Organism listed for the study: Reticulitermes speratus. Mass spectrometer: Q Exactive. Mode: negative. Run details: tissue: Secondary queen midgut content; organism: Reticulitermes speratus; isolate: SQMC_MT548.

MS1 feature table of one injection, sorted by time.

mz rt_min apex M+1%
634.761 20.46 1.4e4 -
566.772 20.46 1.4e4 -
248.917 20.46 1.3e4 -
321.904 20.49 1.9e4 -
703.263 20.49 1.8e4 -
356.922 20.49 1.7e4 -
495.844 20.49 1.3e4 -
393.893 20.52 2.1e4 -
374.846 20.55 1.5e4 -
608.810 20.55 1.3e4 -
660.709 20.57 1.6e4 -
532.924 20.57 1.3e4 -
311.851 20.57 1.3e4 -
432.820 20.60 1.3e4 -
475.810 20.62 1.7e4 -
304.958 20.62 1.5e4 -
340.907 20.62 1.5e4 -
374.895 20.62 1.4e4 -
592.836 20.65 2.0e4 -
344.979 20.65 1.7e4 -
492.805 20.65 1.3e4 -
533.806 20.68 1.5e4 -
511.818 20.68 1.4e4 -
324.908 20.70 1.5e4 -
272.959 20.70 1.4e4 -
487.810 20.76 1.6e4 -
521.809 20.80 2.2e4 -
434.893 20.80 1.7e4 -
698.910 20.80 1.6e4 -
346.873 20.83 1.3e4 -
299.960 20.86 2.1e4 -
518.832 20.86 1.7e4 -
475.849 20.89 2.3e4 -
346.924 20.89 2.2e4 -
305.917 20.89 2.0e4 -
307.937 20.89 1.6e4 -
378.981 20.89 1.6e4 -
387.893 20.89 1.6e4 -
424.910 20.89 1.6e4 -
495.844 20.89 1.6e4 -
457.119 20.89 1.5e4 -
348.928 20.89 1.5e4 -
329.866 20.89 1.4e4 -
291.875 20.89 1.4e4 -
492.855 20.89 1.3e4 -
562.814 20.89 1.3e4 -
304.939 20.91 2.0e4 -
323.910 20.91 1.4e4 -
420.892 20.94 1.3e4 -
299.259 20.99 3.6e4 -
333.895 21.02 1.8e4 -
424.868 21.02 1.6e4 -
523.849 21.08 2.1e4 -
302.943 21.08 1.6e4 -
325.853 21.08 1.6e4 -
460.857 21.08 1.5e4 -
378.907 21.08 1.3e4 -
379.866 21.11 1.5e4 -
592.836 21.14 1.7e4 -
459.874 21.14 1.6e4 -
398.886 21.14 1.4e4 -
340.916 21.14 1.3e4 -
588.764 21.14 1.3e4 -
277.877 21.17 1.3e4 -
488.809 21.20 1.5e4 -
520.776 21.20 1.5e4 -
608.810 21.20 1.3e4 -
495.845 21.22 1.6e4 -
348.870 21.22 1.3e4 -
316.875 21.25 1.3e4 -
456.885 21.25 1.3e4 -
489.828 21.27 1.8e4 -
657.257 21.27 1.4e4 -
317.880 21.27 1.3e4 -
703.262 21.30 2.0e4 -
496.157 21.30 1.5e4 -
334.951 21.32 1.4e4 -
414.860 21.32 1.3e4 -
521.810 21.32 1.3e4 -
437.814 21.35 1.5e4 -
473.836 21.35 1.4e4 -
343.045 21.35 1.3e4 -
469.780 21.38 1.7e4 -
698.912 21.38 1.3e4 -
499.363 21.41 1.5e4 -
555.798 21.41 1.4e4 -
315.050 21.41 1.3e4 -
384.161 21.44 3.8e4 -
467.189 21.44 1.7e4 -
634.409 21.44 1.5e4 -
309.856 21.48 2.3e4 -
370.931 21.48 1.7e4 -
488.879 21.50 1.4e4 -
283.929 21.52 2.2e4 -
294.954 21.52 1.6e4 -
374.895 21.52 1.6e4 -
472.905 21.52 1.3e4 -
304.958 21.52 1.3e4 -
416.832 21.55 1.7e4 -
404.847 21.55 1.5e4 -
550.798 21.55 1.5e4 -
572.790 21.55 1.3e4 -
392.869 21.61 1.8e4 -
322.914 21.61 1.5e4 -
492.856 21.64 1.3e4 -
438.918 21.64 1.3e4 -
400.857 21.66 2.2e4 -
395.864 21.68 1.9e4 -
534.805 21.68 1.5e4 -
592.837 21.71 1.7e4 -
336.859 21.73 3.7e4 -
424.868 21.73 1.4e4 -
343.893 21.73 1.4e4 -
274.890 21.73 1.4e4 -
301.934 21.73 1.3e4 -
556.794 21.73 1.3e4 -
440.791 21.76 1.5e4 -
487.810 21.76 1.3e4 -
459.805 21.79 1.4e4 -
425.841 21.79 1.3e4 -
264.030 21.79 1.3e4 -
307.937 21.81 1.7e4 -
357.061 21.81 1.5e4 -
434.872 21.81 1.4e4 -
369.922 21.81 1.3e4 -
459.875 21.84 1.7e4 -
308.907 21.84 1.5e4 -
348.928 21.84 1.5e4 -
257.993 21.84 1.4e4 -
430.885 21.89 1.7e4 -
369.870 21.89 1.4e4 -
292.958 21.93 1.3e4 -
660.709 21.95 1.8e4 -
392.869 21.95 1.4e4 -
231.006 21.97 1.5e4 -
429.876 21.97 1.5e4 -
447.923 21.97 1.3e4 -
232.944 22.01 1.5e4 -
231.871 22.03 1.4e4 -
340.907 22.06 1.3e4 -
657.256 22.08 1.4e4 -
325.853 22.08 1.3e4 -
521.810 22.11 1.6e4 -
371.850 22.11 1.3e4 -
606.074 22.13 1.6e4 -
493.205 22.16 3.1e4 -
281.248 22.16 1.7e4 -
381.174 22.16 1.5e4 -
608.810 22.23 1.6e4 -
254.940 22.23 1.4e4 -
412.852 22.26 1.3e4 -
660.708 22.29 1.7e4 -
343.045 22.29 1.3e4 -
378.980 22.29 1.3e4 -
1043.334 22.34 3.7e4 45
440.911 22.34 1.9e4 -
434.165 22.34 1.4e4 -
384.935 22.34 1.3e4 -
485.839 22.37 1.6e4 -
343.124 22.40 2.0e4 -
518.832 22.40 1.4e4 -
334.951 22.40 1.4e4 -
264.030 22.40 1.3e4 -
533.807 22.43 2.0e4 -
374.924 22.48 1.3e4 -
384.884 22.55 1.6e4 -
502.857 22.55 1.4e4 -
465.304 22.62 3.1e4 30
414.912 22.62 1.5e4 -
401.882 22.67 1.5e4 -
290.934 22.67 1.3e4 -
520.776 22.70 1.3e4 -
404.918 22.73 1.4e4 -
424.868 22.76 1.6e4 -
487.810 22.76 1.3e4 -
380.900 22.81 1.3e4 -
421.842 22.87 1.7e4 -
432.820 22.87 1.6e4 -
480.170 22.87 1.6e4 -
572.790 22.87 1.4e4 -
295.043 22.92 1.3e4 -
406.847 22.95 1.3e4 -
273.893 22.97 1.5e4 -
273.881 23.00 1.7e4 -
469.780 23.00 1.6e4 -
456.885 23.00 1.5e4 -
230.986 23.00 1.5e4 -
310.889 23.00 1.3e4 -
336.859 23.02 2.7e4 -
426.908 23.02 2.0e4 -
488.809 23.02 1.7e4 -
437.815 23.02 1.5e4 -
316.875 23.02 1.4e4 -
425.864 23.02 1.3e4 -
411.882 23.08 1.5e4 -
660.710 23.08 1.4e4 -
550.798 23.14 1.6e4 -
520.776 23.14 1.3e4 -
420.892 23.14 1.3e4 -
514.821 23.14 1.3e4 -
